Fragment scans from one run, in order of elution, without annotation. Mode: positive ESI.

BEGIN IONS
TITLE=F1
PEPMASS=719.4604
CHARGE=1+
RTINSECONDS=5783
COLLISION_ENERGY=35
335.3954 89
351.2188 227
407.4149 212
477.5112 72
493.5620 119
494.4722 51
502.4921 51
505.7175 55
580.6507 79
589.4000 405
593.4837 999
605.2526 115
619.1404 82
701.8087 85
END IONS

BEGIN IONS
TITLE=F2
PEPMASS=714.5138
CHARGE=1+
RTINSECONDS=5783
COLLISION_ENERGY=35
351.3958 210
370.3467 265
421.0428 142
461.1908 213
540.3283 145
543.4398 169
544.4698 171
547.5651 202
562.1586 216
571.4944 130
580.3788 860
644.2530 152
662.5991 187
697.4269 999
END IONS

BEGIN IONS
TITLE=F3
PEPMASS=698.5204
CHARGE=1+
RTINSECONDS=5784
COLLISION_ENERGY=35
335.3770 408
429.2826 380
491.7718 245
521.6898 295
545.6946 454
583.5884 750
587.7263 919
609.7837 883
617.7353 266
625.4326 328
627.4460 352
645.2794 999
652.0011 359
680.7854 789
END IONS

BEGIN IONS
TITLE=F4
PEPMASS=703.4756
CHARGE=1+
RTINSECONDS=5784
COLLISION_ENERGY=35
265.1977 80
317.2220 435
353.3085 761
373.2983 542
374.3889 81
407.1409 72
409.3611 999
545.6213 385
603.4252 341
604.6179 207
609.3610 70
685.0269 243
685.7497 118
686.6042 130
END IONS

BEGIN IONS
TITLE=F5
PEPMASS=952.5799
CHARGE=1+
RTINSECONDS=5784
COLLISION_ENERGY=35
309.2456 34
311.0379 27
329.2377 70
373.2461 30
419.2101 38
477.1789 127
520.8630 38
567.2338 37
655.2571 43
725.3544 29
727.3188 31
831.3116 495
891.5121 27
935.3489 999
END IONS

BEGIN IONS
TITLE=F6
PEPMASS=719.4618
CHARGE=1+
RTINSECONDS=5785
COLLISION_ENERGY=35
293.2608 69
335.1923 77
351.3842 225
352.4014 55
391.4181 62
408.2960 53
493.5698 216
509.5997 40
589.4208 212
593.5539 999
605.6619 243
619.6839 46
650.5786 57
700.6815 73
END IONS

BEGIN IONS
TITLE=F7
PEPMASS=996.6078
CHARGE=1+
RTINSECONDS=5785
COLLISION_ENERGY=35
294.9391 60
329.2981 103
330.1068 189
356.2212 54
417.1446 66
552.2263 126
682.5169 148
697.3590 73
729.4633 140
771.4880 189
772.3260 152
875.3212 400
876.2412 350
979.1765 999
END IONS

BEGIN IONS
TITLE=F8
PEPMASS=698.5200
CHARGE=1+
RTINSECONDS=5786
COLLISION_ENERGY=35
389.1002 241
415.0172 190
441.9869 364
479.3535 247
510.4275 362
520.9969 209
585.2265 473
617.3030 267
625.7659 216
652.3593 218
662.3475 220
671.5787 301
680.3338 999
688.4828 349
END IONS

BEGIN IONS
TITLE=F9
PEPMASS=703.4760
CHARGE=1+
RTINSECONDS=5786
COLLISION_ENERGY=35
317.2959 342
351.2520 47
353.3156 470
373.3141 397
379.1787 30
409.3337 999
410.4002 68
545.4604 300
603.4988 279
604.5460 138
616.7077 29
667.5249 54
685.4588 429
686.5487 71
END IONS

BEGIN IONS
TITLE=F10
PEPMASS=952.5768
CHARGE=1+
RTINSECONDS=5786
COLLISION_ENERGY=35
311.0554 55
329.3037 142
432.9164 34
477.2708 73
507.2292 22
566.9728 22
611.2452 23
727.0802 50
794.6328 21
831.3115 378
847.4831 23
935.2934 999
END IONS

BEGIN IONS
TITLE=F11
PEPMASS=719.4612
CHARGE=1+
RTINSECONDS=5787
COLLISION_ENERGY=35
335.3593 156
351.3563 95
407.3640 61
479.3894 83
493.4141 70
563.5533 124
577.4841 140
589.5491 328
593.4887 999
594.6753 77
605.4617 260
619.4758 240
700.4127 116
701.4894 94
END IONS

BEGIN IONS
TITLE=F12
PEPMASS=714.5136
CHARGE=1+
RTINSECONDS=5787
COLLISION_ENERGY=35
368.2393 204
404.9390 210
469.5237 261
487.4724 211
527.5333 346
544.5198 372
562.4094 255
575.8265 248
580.5414 605
611.3140 202
643.6804 221
647.7303 460
662.4123 360
697.2905 999
END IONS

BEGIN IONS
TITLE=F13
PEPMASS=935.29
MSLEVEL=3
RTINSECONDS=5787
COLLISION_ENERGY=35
311.8112 393
425.6855 999
549.3531 575
END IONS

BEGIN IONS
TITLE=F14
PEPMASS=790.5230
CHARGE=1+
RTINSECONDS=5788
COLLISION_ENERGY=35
491.2888 37
531.4398 42
613.5389 167
614.5583 70
631.6879 207
632.3756 148
649.3349 44
654.5351 689
672.3275 330
736.5242 79
754.3266 806
771.7791 66
772.4023 999
END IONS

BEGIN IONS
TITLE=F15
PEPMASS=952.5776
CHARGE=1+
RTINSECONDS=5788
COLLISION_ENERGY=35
329.1730 93
353.3281 68
371.3244 27
373.2481 35
445.1895 28
477.3237 102
593.2285 27
727.3235 39
787.2691 27
830.7517 60
831.4092 389
889.0418 27
934.8113 62
935.4667 999
END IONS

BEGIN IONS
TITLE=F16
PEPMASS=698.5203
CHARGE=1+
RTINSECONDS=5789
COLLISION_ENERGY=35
333.3716 191
389.1497 224
391.4122 134
505.3199 144
573.4926 188
575.1008 159
576.6026 96
595.4227 250
601.3543 999
645.4096 104
646.4163 192
663.4349 99
665.3976 99
681.6329 501
END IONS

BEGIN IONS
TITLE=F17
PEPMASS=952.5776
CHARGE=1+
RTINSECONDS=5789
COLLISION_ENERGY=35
328.9590 73
353.2155 50
477.5331 216
478.3876 67
522.1630 61
549.1559 56
567.1795 32
628.3262 39
656.3074 38
831.7220 294
832.4579 237
847.0660 44
935.2304 268
936.3431 999
END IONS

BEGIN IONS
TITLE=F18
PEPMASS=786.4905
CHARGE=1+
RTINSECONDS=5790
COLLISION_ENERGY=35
322.1598 20
505.3876 26
545.5156 65
627.5408 198
628.4738 32
645.4608 154
668.4878 999
750.4543 103
768.5073 519
END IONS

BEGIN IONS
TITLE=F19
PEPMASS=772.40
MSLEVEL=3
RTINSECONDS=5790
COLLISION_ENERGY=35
337.3328 36
338.2989 28
351.1866 65
449.2597 28
491.5494 59
527.5942 33
531.3804 42
613.4171 155
614.5076 31
631.5817 999
654.5137 45
674.7955 21
736.3857 110
754.5347 628
END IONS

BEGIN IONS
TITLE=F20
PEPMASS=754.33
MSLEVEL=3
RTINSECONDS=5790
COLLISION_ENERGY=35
456.3323 138
491.4675 62
492.4750 99
549.1384 51
613.4595 999
614.1343 22
END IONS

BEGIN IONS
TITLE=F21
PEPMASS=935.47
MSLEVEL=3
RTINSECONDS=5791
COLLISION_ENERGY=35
567.0778 243
589.2315 300
682.6617 312
831.4445 999
847.2429 157
917.1243 743
END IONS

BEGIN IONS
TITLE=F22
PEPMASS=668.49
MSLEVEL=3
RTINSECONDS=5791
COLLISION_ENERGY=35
220.4921 121
238.1947 153
318.3023 310
320.4819 173
336.1003 202
374.2657 201
392.2358 999
426.4971 128
446.4960 144
501.4385 102
544.3035 123
569.9882 290
570.6345 347
588.6813 435
END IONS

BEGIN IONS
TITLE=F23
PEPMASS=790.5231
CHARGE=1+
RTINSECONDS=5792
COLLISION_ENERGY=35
491.4382 32
531.5289 160
613.6113 196
614.5616 121
631.4683 193
632.1887 235
654.5137 782
672.4058 423
736.3838 137
754.3541 914
771.8920 95
772.4992 999
END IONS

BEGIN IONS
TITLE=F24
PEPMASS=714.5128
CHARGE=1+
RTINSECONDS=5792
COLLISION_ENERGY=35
351.2766 181
505.3799 268
506.3675 439
543.5304 512
547.2598 231
561.3649 999
579.4908 655
581.5150 168
628.4109 246
643.3117 342
646.3255 365
647.4717 199
661.5329 241
696.2847 260
END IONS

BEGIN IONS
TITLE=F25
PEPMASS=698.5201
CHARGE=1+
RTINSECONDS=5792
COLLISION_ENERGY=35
347.2758 327
405.4321 256
407.3385 389
430.1226 428
440.1490 229
489.0168 230
562.7222 260
601.6240 999
625.1098 348
653.6353 266
663.1599 451
680.5707 461
681.5614 471
682.4598 261
END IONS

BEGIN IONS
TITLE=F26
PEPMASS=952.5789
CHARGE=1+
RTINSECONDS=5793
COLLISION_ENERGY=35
329.2179 73
353.2403 50
431.1879 30
459.4301 28
463.3838 28
477.2935 62
478.1644 28
728.2818 34
742.0722 56
788.3035 52
831.3793 141
832.2403 369
935.2161 301
936.4251 999
END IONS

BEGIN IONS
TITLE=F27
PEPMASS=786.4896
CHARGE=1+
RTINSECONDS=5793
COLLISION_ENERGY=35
351.3214 21
505.5583 40
545.5379 85
627.4868 154
628.4948 47
645.6020 92
668.4097 999
686.0638 27
725.6036 43
750.4612 267
768.4109 509
END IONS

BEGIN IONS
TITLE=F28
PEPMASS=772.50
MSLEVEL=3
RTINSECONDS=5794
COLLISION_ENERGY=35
351.3254 53
491.4752 34
613.5214 96
631.5320 999
632.5794 45
654.5378 56
672.6328 20
736.4846 125
754.4495 619
END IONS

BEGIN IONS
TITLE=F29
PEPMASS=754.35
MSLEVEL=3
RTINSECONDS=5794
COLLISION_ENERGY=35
306.4068 24
337.3854 84
403.3593 22
431.5822 26
491.5623 36
613.3991 999
614.0566 26
666.8079 24
716.1364 55
736.5881 278
END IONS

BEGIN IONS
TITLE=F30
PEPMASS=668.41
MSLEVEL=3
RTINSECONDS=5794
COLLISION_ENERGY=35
235.4978 125
318.2197 157
336.1602 354
351.4420 84
364.0222 132
374.3753 178
392.4003 999
544.5255 338
570.4948 747
588.7357 215
650.7073 109
END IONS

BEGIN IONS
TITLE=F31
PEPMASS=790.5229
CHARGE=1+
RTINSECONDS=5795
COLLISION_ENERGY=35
491.4543 42
531.5308 96
613.4694 118
614.3742 105
631.4527 146
632.3885 210
649.5971 30
654.4626 721
671.8279 65
672.4316 281
736.5063 95
754.4280 630
772.3442 999
END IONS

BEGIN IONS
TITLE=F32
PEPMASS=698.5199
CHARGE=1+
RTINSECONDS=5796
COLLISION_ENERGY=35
310.3387 400
349.2064 475
419.4787 275
421.3623 271
494.4517 397
527.3635 323
581.0319 311
601.6590 999
602.7444 473
628.3476 289
653.8203 350
655.9822 276
662.7814 271
681.5460 786
END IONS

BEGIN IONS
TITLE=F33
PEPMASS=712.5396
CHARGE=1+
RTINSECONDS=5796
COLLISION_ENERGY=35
423.2416 266
505.5059 449
506.3925 715
543.5008 541
546.4271 999
561.4713 648
579.2828 372
628.5069 461
646.5502 378
661.6308 324
679.2042 544
695.6569 265
696.8934 294
697.6514 325
END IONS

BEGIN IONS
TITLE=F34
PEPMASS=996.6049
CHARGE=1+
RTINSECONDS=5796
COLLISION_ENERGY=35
309.0397 34
329.2353 77
432.9751 38
477.1656 94
521.2681 48
634.5403 40
636.8406 36
653.1830 55
771.2135 71
873.4319 44
875.3942 413
891.6729 90
935.5249 37
979.2610 999
END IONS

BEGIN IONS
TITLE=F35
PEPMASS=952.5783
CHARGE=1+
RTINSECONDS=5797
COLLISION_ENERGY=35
329.1922 82
330.3065 190
352.7661 88
416.4441 210
440.8115 86
477.2798 270
477.9705 128
744.4865 78
767.5909 166
831.3847 245
832.3638 340
892.6073 64
935.5338 291
936.5500 999
END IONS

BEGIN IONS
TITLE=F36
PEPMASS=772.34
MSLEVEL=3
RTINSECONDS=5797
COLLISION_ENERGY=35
273.4882 23
337.2652 72
351.4208 44
420.2972 32
531.6965 101
595.7599 28
613.5556 123
614.6080 55
631.6288 999
654.3563 23
730.8425 54
736.5615 48
754.3770 646
755.0280 79
END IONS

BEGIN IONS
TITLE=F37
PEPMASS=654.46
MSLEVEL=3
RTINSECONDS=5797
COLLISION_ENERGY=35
220.2669 57
238.1911 145
282.3962 47
292.6852 45
300.3753 70
312.3147 109
318.2546 266
336.1912 265
374.3486 857
376.5129 61
392.3366 999
556.5291 382
611.1564 70
END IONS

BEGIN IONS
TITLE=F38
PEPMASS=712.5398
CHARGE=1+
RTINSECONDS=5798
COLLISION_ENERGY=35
505.3089 531
506.3480 831
543.5556 374
546.3647 999
547.4382 237
561.1296 274
579.3694 313
628.3658 488
629.4883 259
646.3115 446
661.7665 505
679.3774 635
695.7021 318
696.3991 366
END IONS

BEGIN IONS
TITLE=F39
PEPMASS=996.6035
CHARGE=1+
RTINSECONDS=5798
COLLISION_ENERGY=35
311.1692 77
329.3781 215
355.2582 61
397.2414 66
457.3879 52
477.4033 157
521.0436 176
529.2532 75
549.5150 53
682.5015 65
740.4570 99
875.3949 656
935.7327 117
979.2505 999
END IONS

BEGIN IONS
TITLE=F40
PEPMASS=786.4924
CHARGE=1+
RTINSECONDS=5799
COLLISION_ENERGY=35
505.3600 40
545.4401 81
609.4797 25
627.6279 82
643.4335 24
645.5646 100
646.4813 22
652.5349 28
668.4907 999
670.6378 20
725.5035 46
750.5043 150
768.3806 419
END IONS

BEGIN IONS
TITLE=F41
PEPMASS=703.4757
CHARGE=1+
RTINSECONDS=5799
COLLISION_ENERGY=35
317.3093 448
353.3348 525
373.3968 648
409.3959 999
410.4097 163
545.4456 423
546.5312 191
589.2433 152
603.5569 532
604.6845 373
661.4689 151
668.6656 164
685.3106 258
686.5369 220
END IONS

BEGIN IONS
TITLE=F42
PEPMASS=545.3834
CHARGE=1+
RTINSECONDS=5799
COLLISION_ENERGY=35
161.1561 46
179.0328 211
230.9077 91
234.9462 61
241.2988 57
251.1457 58
277.2892 999
295.3450 107
367.3405 45
387.4139 84
509.3082 98
514.3301 83
526.2899 52
527.4385 390
END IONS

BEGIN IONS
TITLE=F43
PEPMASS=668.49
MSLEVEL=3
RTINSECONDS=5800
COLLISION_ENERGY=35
220.2416 125
238.2856 170
300.1807 37
318.1511 417
336.2476 27
374.2613 811
392.2069 999
426.5769 111
474.6354 66
544.4099 89
570.6750 686
588.5375 222
650.2133 60
650.8478 40
END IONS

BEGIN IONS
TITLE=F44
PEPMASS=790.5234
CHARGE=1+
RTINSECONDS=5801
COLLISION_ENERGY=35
614.4427 141
615.4291 152
632.2094 175
632.8770 262
633.5944 194
649.5651 120
654.4608 262
655.5101 481
673.1841 266
737.4908 106
754.3738 157
755.3428 637
772.4377 175
773.2388 999
END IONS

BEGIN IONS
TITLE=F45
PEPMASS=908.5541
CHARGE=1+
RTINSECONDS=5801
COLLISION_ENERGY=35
301.2971 33
327.1192 32
329.3491 61
416.8222 31
477.2320 243
521.3701 62
523.2192 45
741.4412 43
743.5087 45
787.4402 684
872.4398 35
873.2783 43
890.7458 188
891.4595 999
END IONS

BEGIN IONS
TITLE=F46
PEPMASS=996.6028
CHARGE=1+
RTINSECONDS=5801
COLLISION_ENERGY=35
311.2618 61
329.2719 41
353.2370 111
417.2001 39
477.2303 149
520.9686 59
682.6387 42
699.5355 75
725.3097 40
875.2960 456
898.9908 35
953.4070 40
977.6420 65
979.3289 999
END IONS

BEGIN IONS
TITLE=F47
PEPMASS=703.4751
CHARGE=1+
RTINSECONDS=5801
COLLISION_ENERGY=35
317.3529 578
353.2890 790
354.3062 210
373.3914 419
374.4524 180
409.4088 999
410.3850 151
545.5241 563
546.5807 147
603.5516 412
604.4509 78
685.5294 163
686.5743 272
687.5412 102
END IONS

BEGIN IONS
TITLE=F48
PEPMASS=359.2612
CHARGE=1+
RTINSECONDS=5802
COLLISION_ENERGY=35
247.2993 63
251.1835 304
265.2101 112
315.2563 29
341.2620 999
END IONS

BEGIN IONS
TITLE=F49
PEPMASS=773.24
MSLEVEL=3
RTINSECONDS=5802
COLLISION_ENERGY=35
269.1392 389
436.3771 83
542.4067 184
596.6966 133
606.7796 74
614.4713 65
631.6014 727
632.5150 999
638.1663 152
654.6440 213
754.3217 116
755.2419 878
END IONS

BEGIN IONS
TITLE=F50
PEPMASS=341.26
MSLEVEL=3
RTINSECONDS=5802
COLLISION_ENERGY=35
107.0903 116
120.9634 180
135.0755 299
144.8044 128
148.9719 251
159.0828 278
172.9465 344
187.0382 175
233.3019 940
247.2813 527
251.2475 999
255.8166 120
304.9783 116
323.3957 675
END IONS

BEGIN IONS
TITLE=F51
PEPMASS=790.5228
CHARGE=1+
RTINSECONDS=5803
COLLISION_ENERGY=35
614.4420 109
615.4514 232
631.8328 154
632.5383 193
633.3892 191
654.4267 179
655.4809 512
672.3439 173
673.3476 342
737.3216 137
754.4511 195
755.5048 751
772.5776 339
773.3931 999
END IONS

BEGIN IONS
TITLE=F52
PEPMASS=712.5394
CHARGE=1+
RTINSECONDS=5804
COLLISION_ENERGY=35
505.4037 713
523.1877 149
527.5269 62
545.4639 999
562.6565 60
577.1425 54
627.5036 579
644.1230 45
644.8517 87
645.5344 483
662.9859 93
663.6846 60
681.1569 67
693.9523 50
END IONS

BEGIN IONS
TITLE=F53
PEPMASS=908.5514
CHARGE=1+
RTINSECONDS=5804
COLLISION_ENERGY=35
311.3438 41
329.1738 119
373.0392 28
477.2297 96
521.1583 39
567.2590 63
671.4992 32
683.3135 55
699.2315 45
743.4211 73
787.4012 480
803.2034 31
890.6486 46
891.2610 999
END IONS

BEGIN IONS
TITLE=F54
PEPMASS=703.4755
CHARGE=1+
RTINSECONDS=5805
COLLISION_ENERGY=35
317.3187 217
318.3098 64
353.3296 731
373.3330 304
374.3842 116
409.3239 999
410.4935 321
545.4920 345
546.5170 202
603.6081 224
604.4612 194
617.6982 52
685.7722 169
686.5841 145
END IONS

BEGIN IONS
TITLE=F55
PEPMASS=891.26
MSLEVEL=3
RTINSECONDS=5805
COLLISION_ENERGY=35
309.3450 196
329.3827 623
351.4277 245
353.4647 880
396.8159 636
491.0857 593
508.2336 336
595.2739 688
785.1302 179
787.3210 999
827.5255 317
854.5897 212
END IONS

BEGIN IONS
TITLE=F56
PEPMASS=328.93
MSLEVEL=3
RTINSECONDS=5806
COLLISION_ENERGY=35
212.8497 453
216.9583 58
258.9951 170
268.3739 44
269.2542 102
272.9655 999
285.9594 117
END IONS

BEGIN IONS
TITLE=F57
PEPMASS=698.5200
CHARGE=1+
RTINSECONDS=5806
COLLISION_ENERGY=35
235.1409 94
331.0904 127
398.2709 60
493.7517 100
498.3704 124
522.2349 88
527.4443 120
629.3373 310
645.3292 308
655.3391 109
656.4450 54
662.9995 504
680.2431 999
680.8695 68
END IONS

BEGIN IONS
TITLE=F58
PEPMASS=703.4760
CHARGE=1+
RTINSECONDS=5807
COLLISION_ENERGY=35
317.2816 400
351.3058 49
353.2582 877
373.3740 528
409.3284 999
545.4705 263
546.3843 100
563.3817 51
603.3995 328
604.6434 57
667.1026 77
684.4999 54
685.4819 450
686.5353 82
END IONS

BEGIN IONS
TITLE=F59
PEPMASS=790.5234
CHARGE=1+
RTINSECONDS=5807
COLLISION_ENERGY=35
532.3516 71
614.6138 172
615.4506 140
632.4622 223
633.3665 281
654.4811 147
655.5980 431
672.2227 79
673.3514 95
737.3845 137
754.3620 150
755.5052 625
772.5029 357
773.5113 999
END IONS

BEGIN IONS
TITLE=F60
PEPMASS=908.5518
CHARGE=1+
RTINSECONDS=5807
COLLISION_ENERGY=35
313.2184 23
329.2685 86
353.0341 44
401.2545 23
416.9912 29
441.4164 24
477.3113 160
609.1352 38
681.2740 32
683.4449 78
743.2400 46
786.8220 115
787.4648 438
891.3301 999
END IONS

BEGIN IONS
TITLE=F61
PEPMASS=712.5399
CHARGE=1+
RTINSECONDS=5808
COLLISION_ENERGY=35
433.2191 32
505.3598 572
523.3260 152
527.4850 49
545.3774 999
626.8953 71
627.6025 426
645.3572 428
645.9777 66
659.5931 118
677.2913 64
681.2608 41
694.2355 76
695.1534 101
END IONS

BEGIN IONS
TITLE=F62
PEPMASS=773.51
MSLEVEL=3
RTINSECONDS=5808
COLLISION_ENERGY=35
309.4682 50
351.5074 33
386.8939 61
491.4880 124
564.9787 76
601.4687 65
614.7422 85
631.3889 39
632.5129 941
655.7134 85
755.3530 999
END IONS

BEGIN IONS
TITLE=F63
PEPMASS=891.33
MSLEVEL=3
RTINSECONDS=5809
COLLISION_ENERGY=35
251.1001 153
327.6254 560
383.7293 122
386.6212 357
477.0672 127
522.9912 347
637.0447 199
784.9133 503
787.2616 999
814.6552 98
853.7568 248
874.3515 973
880.8271 363
END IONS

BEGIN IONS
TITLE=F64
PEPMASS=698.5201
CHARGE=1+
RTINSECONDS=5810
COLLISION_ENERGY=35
297.2865 336
347.2543 240
383.6778 215
405.1279 253
419.4352 244
497.4534 248
527.5829 242
545.2405 654
575.5842 322
662.6888 552
663.3857 853
666.7034 478
680.4174 999
681.5466 460
END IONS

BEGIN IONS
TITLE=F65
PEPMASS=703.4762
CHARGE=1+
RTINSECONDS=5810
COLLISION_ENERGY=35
317.3118 632
335.3647 109
353.3172 935
373.4011 629
391.4245 148
409.3528 999
410.2220 120
545.4968 259
546.5660 115
603.5579 361
604.5613 166
684.7410 183
685.3666 536
686.4149 136
END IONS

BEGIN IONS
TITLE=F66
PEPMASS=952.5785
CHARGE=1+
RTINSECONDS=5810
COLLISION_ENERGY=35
313.1052 25
329.2506 93
415.0975 25
419.1015 41
477.2371 118
549.1981 25
595.3267 30
699.0956 37
743.3628 35
831.3651 369
891.4467 62
935.2610 999
936.0930 27
937.0114 31
END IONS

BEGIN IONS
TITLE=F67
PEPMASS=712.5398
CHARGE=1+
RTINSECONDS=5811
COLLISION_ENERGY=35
351.0234 49
505.3552 651
523.0529 110
527.5923 50
545.4069 999
575.4070 49
627.0316 116
627.6539 316
645.4666 494
659.4620 46
662.2047 60
663.2643 143
677.4786 82
694.4565 124
END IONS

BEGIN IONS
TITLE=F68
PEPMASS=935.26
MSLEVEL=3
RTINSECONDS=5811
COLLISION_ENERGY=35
431.1621 490
622.4622 398
847.1940 139
907.4442 999
END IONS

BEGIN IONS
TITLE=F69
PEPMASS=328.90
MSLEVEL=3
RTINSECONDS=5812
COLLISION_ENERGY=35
212.8811 999
217.1086 330
229.1911 797
255.3129 121
268.8441 665
272.9347 624
END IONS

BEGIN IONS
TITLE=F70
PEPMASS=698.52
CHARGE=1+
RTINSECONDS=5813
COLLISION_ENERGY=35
236.2155 284
316.2867 410
349.1127 689
456.4498 182
470.5439 172
501.0120 132
544.6072 150
547.4280 150
599.5506 591
645.8051 303
649.7842 187
662.4225 161
680.7327 999
681.4643 381
END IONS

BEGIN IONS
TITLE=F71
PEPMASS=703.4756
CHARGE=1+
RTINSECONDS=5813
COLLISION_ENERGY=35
317.3618 347
351.0536 90
353.3581 933
373.2379 478
409.3202 999
477.7543 99
504.3954 244
545.4150 443
563.1825 109
589.8055 230
591.6641 83
603.7592 275
658.2089 116
685.4306 387
END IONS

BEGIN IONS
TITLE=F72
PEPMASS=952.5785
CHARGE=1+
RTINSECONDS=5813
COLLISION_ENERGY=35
311.0085 44
313.2457 34
329.2319 136
373.1877 80
477.3333 271
521.0858 78
593.3079 34
610.9022 34
699.4532 47
742.9684 32
831.3128 292
891.6225 57
934.7019 88
935.4695 999
END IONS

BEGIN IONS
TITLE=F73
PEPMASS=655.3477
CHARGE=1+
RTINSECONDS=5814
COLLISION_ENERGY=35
199.1895 27
255.0978 999
636.5482 72
637.6712 28
END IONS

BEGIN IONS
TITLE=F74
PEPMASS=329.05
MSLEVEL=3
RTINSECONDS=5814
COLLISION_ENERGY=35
157.0639 99
212.9285 415
216.8623 127
259.0309 292
268.8212 556
272.9180 999
END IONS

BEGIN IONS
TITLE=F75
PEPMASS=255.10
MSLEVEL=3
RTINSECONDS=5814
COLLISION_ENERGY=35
108.8251 40
137.0425 180
144.8016 174
157.1107 115
181.2368 72
185.2768 98
187.0505 24
199.1624 999
227.0585 548
237.0480 208
END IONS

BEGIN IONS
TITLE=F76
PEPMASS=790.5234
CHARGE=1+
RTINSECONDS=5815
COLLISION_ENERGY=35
247.2179 26
491.3853 64
531.2943 91
613.3832 100
614.5850 244
631.8303 368
632.4653 376
654.4929 410
670.1826 23
672.3538 241
736.4937 127
754.4335 993
772.4565 999
773.5380 29
END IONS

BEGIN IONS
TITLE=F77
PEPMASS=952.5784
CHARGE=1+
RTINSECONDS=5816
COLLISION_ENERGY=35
327.2962 64
329.1152 178
441.0565 58
477.3507 77
520.8384 44
611.4212 51
697.3493 57
699.3267 47
727.2524 83
785.2922 59
787.2197 49
831.2971 587
891.1822 40
935.2842 999
END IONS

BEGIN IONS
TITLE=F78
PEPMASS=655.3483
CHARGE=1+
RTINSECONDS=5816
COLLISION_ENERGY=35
255.1767 999
403.1163 30
636.6740 172
637.5807 94
END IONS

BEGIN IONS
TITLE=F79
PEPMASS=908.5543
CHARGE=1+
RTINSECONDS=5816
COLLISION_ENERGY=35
329.2013 77
397.1111 72
477.2894 80
478.3394 94
549.7969 33
568.4587 44
683.2134 67
786.7288 41
787.4120 92
788.4325 435
804.4969 55
848.4019 45
891.5353 188
892.4239 999
END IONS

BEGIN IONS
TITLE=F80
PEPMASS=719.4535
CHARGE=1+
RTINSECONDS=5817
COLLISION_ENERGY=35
335.3693 163
351.3582 129
391.4182 282
407.2161 123
479.2617 107
563.4869 261
578.4453 84
589.4796 662
593.6138 999
605.2887 157
619.4877 232
683.5097 65
700.7413 208
701.6358 123
END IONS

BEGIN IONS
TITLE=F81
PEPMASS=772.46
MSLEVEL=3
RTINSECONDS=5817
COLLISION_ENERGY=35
431.1533 30
455.0796 26
491.4851 98
557.5788 23
613.5715 148
631.4173 999
632.1276 53
736.8000 74
744.0703 48
753.8860 145
754.5121 606
END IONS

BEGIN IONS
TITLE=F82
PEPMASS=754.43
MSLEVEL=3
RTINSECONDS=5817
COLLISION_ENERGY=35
218.0308 35
491.5078 27
613.5925 999
654.6506 44
736.3721 262
END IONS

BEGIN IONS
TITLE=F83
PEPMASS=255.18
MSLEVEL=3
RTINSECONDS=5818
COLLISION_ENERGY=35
137.0115 356
145.1754 333
199.0592 999
208.9153 523
227.0777 948
END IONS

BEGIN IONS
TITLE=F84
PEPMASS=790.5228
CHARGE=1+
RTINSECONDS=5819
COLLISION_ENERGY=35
491.3643 83
531.4639 85
613.5882 200
614.4711 212
631.4302 110
632.3690 524
649.5648 34
654.4928 321
672.2228 168
736.5776 97
754.4122 999
771.8254 102
772.4536 822
END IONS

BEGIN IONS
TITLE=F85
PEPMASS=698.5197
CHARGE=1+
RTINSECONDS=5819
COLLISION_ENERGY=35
247.2653 174
286.2700 99
381.0013 92
451.1591 95
511.3536 248
523.5630 168
527.4189 182
587.9454 103
625.6661 135
655.6157 99
663.8671 293
664.5020 210
680.3007 215
681.6136 999
END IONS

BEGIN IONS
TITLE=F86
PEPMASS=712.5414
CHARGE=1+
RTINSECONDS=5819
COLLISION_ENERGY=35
505.2448 220
506.4362 369
507.4303 246
546.4689 999
547.3986 327
561.3464 515
628.6129 184
629.5247 334
643.4943 193
646.6205 368
647.5357 313
661.4919 193
679.3222 272
696.5038 286
END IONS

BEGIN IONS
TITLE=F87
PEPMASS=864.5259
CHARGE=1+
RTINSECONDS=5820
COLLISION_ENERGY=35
329.4072 81
373.1976 57
477.2042 56
521.0320 22
533.4144 39
551.4216 74
611.1744 24
639.0385 24
639.6523 22
655.1951 52
699.1470 22
703.5548 45
743.3298 586
847.2243 999
END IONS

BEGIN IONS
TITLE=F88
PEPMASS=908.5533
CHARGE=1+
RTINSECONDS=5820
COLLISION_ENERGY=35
329.2586 56
330.3049 75
353.1490 49
477.2983 55
478.3489 50
683.2756 45
715.5760 59
742.1967 47
760.2759 38
787.2975 225
788.3805 472
848.0964 56
891.4371 219
892.3976 999
END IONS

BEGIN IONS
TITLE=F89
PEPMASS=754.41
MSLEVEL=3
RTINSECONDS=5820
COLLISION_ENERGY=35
337.1896 21
448.4357 20
474.2245 25
490.9779 26
595.6961 20
613.5808 999
736.5630 62
END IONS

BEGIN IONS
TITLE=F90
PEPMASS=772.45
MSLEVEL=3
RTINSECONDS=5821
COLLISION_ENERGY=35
306.3780 20
404.9639 34
613.3477 117
614.2880 102
631.4896 922
649.7081 26
654.4447 51
736.5956 89
754.3181 999
754.9738 58
END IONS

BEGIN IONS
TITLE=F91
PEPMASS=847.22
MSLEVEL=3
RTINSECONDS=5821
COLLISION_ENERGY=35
277.6469 526
417.2177 310
451.8897 147
504.6667 349
521.1362 498
523.2652 661
551.3867 999
561.2455 244
627.0651 139
666.1340 137
670.7256 518
696.5984 320
743.4174 528
759.1199 311
END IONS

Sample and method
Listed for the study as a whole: food metagenome, blank sample
Instrument: LTQ-FT (Thermo Fisher Scientific)
Sample: organism: food metagenome; food: Tofu
Data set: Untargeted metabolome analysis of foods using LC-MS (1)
